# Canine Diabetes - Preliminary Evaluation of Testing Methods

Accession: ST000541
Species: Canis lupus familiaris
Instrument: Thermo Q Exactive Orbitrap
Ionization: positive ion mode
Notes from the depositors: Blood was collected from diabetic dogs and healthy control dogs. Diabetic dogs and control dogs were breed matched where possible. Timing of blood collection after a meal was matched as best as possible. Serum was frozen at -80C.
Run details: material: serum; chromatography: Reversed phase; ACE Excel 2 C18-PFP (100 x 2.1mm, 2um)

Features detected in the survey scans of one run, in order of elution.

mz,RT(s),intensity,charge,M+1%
140.0229,138,5.1e5,-,-
261.0276,138,1.5e5,-,-
151.5309,138,1.0e5,-,-
168.1128,138,9.3e4,-,-
131.0178,138,7.8e4,-,-
163.9647,138,7.6e4,-,-
157.1219,138,7.5e4,-,-
198.0757,139,1.1e5,-,-
113.0708,140,1.0e6,1,6
87.0441,140,8.8e5,1,4
204.9790,140,7.4e5,1,5
207.0171,140,7.3e5,-,-
242.0814,140,7.1e5,1,9
144.5411,140,7.1e5,-,-
101.5229,140,6.5e5,-,-
105.0546,140,5.9e5,-,-
266.0740,140,3.6e5,1,10
152.0316,140,3.1e5,-,-
176.0513,140,2.9e5,-,-
122.5379,140,2.8e5,-,-
149.0183,140,2.6e5,-,-
142.0385,140,2.1e5,-,-
184.0277,140,2.0e5,-,-
167.0290,140,1.9e5,-,-
133.5348,140,1.6e5,-,-
124.0279,140,1.6e5,-,-
193.0285,140,1.4e5,-,-
70.0652,140,1.4e5,-,-
161.0116,140,1.4e5,-,-
230.0329,140,1.3e5,-,-
247.0483,140,1.3e5,-,-
202.0383,140,1.3e5,-,-
111.0299,140,1.3e5,-,-
179.0221,140,1.2e5,-,-
293.0538,140,1.2e5,-,-
131.0814,140,1.2e5,-,-
92.5176,140,1.1e5,-,-
166.0172,140,1.1e5,-,-
191.0397,140,1.0e5,-,-
143.0012,140,1.0e5,-,-
119.5334,140,1.0e5,-,-
173.0291,140,1.0e5,-,-
184.9921,140,9.9e4,-,-
199.9996,140,9.5e4,-,-
113.5326,140,9.3e4,-,-
195.0242,140,8.5e4,-,-
125.0233,140,8.3e4,-,-
246.0054,140,7.6e4,-,-
165.0336,140,7.5e4,-,-
129.0657,143,6.1e5,-,-
169.0580,143,1.6e5,-,-
86.0600,144,4.0e5,1,5
156.0419,144,1.1e5,-,-
200.9718,144,1.1e5,-,-
108.0417,144,1.1e5,-,-
160.9721,144,9.3e4,-,-
93.0154,144,8.7e4,-,-
83.0216,145,3.1e5,-,-
161.9689,145,1.8e5,-,-
120.0767,145,1.1e5,-,-
233.1127,145,1.1e5,-,-
111.0440,145,1.1e5,-,-
152.9468,145,8.1e4,-,-
141.9780,145,7.7e4,-,-
166.9861,145,1.8e5,-,-
164.9479,145,1.7e5,-,-
176.9801,145,1.1e5,-,-
144.9610,145,1.0e5,-,-
143.1178,146,3.1e5,1,8
144.9997,146,7.5e4,-,-
154.0374,147,1.0e5,-,-
142.9617,148,1.3e5,-,-
96.1591,149,6.4e5,-,-
175.0221,149,1.8e5,-,-
203.1384,150,1.0e6,-,-
155.0812,150,2.6e5,-,-
186.1125,150,1.3e5,-,-
432.2377,150,3.9e5,-,-
263.1957,150,3.7e5,-,-
75.0312,150,3.4e5,-,-
347.1477,150,3.3e5,-,-
234.0644,150,2.3e5,-,-
126.9896,150,1.6e5,-,-
301.1422,150,1.6e5,-,-
170.0568,150,1.5e5,-,-
285.1786,150,1.5e5,-,-
216.0537,151,7.8e5,-,-
176.0656,151,4.7e5,-,-
232.0265,151,2.9e5,-,-
160.1034,151,2.3e5,-,-
83.0603,152,8.2e5,-,-
137.1185,152,3.9e5,-,-
73.0281,152,1.8e5,-,-
87.0934,152,1.5e5,-,-
176.0907,153,1.1e5,-,-
127.0388,154,4.1e5,-,-
81.0143,154,9.8e4,-,-
139.0753,154,8.2e4,-,-
115.0501,154,7.5e4,-,-
143.1064,155,9.2e4,-,-
119.0451,155,8.8e4,-,-
143.9585,155,1.6e5,-,-
100.9315,155,1.3e5,-,-
125.0960,155,7.5e4,-,-
129.0548,157,1.4e5,-,-
141.0714,157,7.7e4,-,-
157.0970,158,3.0e5,-,-
130.0862,158,2.8e5,-,-
125.0596,158,7.7e4,-,-
144.1017,159,9.2e4,-,-
252.0530,160,1.0e5,-,-
302.1087,160,9.5e4,-,-
184.1076,160,8.7e4,-,-
290.9840,160,8.2e4,-,-
294.1541,162,2.9e5,1,15
128.0705,162,1.3e5,-,-
273.1075,163,4.5e5,1,11
203.0075,163,3.8e5,-,-
226.0834,163,3.4e5,-,-
181.0257,163,1.4e5,-,-
198.0521,163,1.2e5,-,-
142.9617,163,1.2e5,-,-
241.0581,163,8.0e4,-,-
120.0767,166,1.1e5,-,-
129.0908,166,1.0e5,-,-
174.1122,166,8.9e4,-,-
97.5337,167,7.6e4,-,-
113.0345,169,4.2e5,-,-
245.0762,169,1.4e5,-,-
171.5338,169,9.6e4,-,-
169.0604,172,1.3e5,-,-
155.0813,172,8.5e4,-,-
190.1071,172,9.3e4,-,-
121.0396,173,5.8e5,1,7
128.1069,173,1.8e5,-,-
142.9611,173,1.0e5,1,15
280.0898,174,3.3e5,1,12
161.0319,174,1.0e5,-,-
164.0538,175,1.1e5,-,-
168.1129,176,1.7e5,-,-
114.0550,177,6.6e5,1,7
157.9736,177,2.1e5,-,-
142.9614,177,1.2e5,-,-
149.9402,177,1.1e5,-,-
185.0416,178,8.1e4,-,-
202.1069,179,1.6e5,-,-
130.5257,179,9.6e4,-,-
129.0657,180,7.5e5,1,5
294.1541,180,4.3e5,1,15
133.5203,182,2.0e5,-,-
124.5152,182,1.5e5,-,-
136.0230,182,7.5e4,-,-
194.0842,182,6.2e5,1,9
158.1538,182,7.6e4,-,-
113.1073,183,1.1e5,-,-
116.1069,186,5.2e5,1,7
188.1278,186,2.4e5,1,10
237.0863,186,1.2e5,-,-
103.5204,188,8.1e4,-,-
156.0652,189,2.1e5,1,11
185.0917,189,1.4e5,-,-
143.0812,190,1.1e5,-,-
142.9617,191,1.0e5,-,-
131.0701,192,1.9e5,-,-
181.0352,192,9.0e4,-,-
113.0596,193,5.0e5,1,5
153.0519,193,4.8e5,1,6
174.1234,193,1.6e5,-,-
273.1075,193,2.5e5,1,12
214.1181,194,2.6e5,-,-
211.1184,195,8.2e4,-,-
174.9845,198,7.6e4,-,-
142.9616,200,1.2e5,1,16
194.0841,201,7.2e5,1,9
81.0142,201,9.8e4,-,-
134.9577,202,1.0e5,-,-
182.3367,202,9.4e4,-,-
181.8227,202,8.9e4,-,-
163.9400,202,8.0e4,-,-
171.0751,203,7.6e5,-,-
134.9866,203,2.7e5,-,-
193.0584,203,1.1e5,-,-
401.1005,203,9.3e4,-,-
83.0604,203,7.8e5,1,7
147.0438,203,6.3e5,1,9
119.0490,203,6.2e5,1,6
266.0328,203,6.0e5,1,14
220.0366,203,3.8e5,-,-
363.1541,203,3.7e5,1,17
210.0829,203,3.5e5,-,-
142.0955,203,3.3e5,-,-
107.0486,203,3.0e5,-,-
282.0049,203,1.6e5,-,-
385.1359,203,1.5e5,1,16
226.0450,203,1.4e5,-,-
146.9372,203,1.3e5,-,-
77.0383,203,1.3e5,-,-
121.0647,203,1.3e5,-,-
86.9927,203,1.3e5,-,-
187.0969,203,1.2e5,-,-
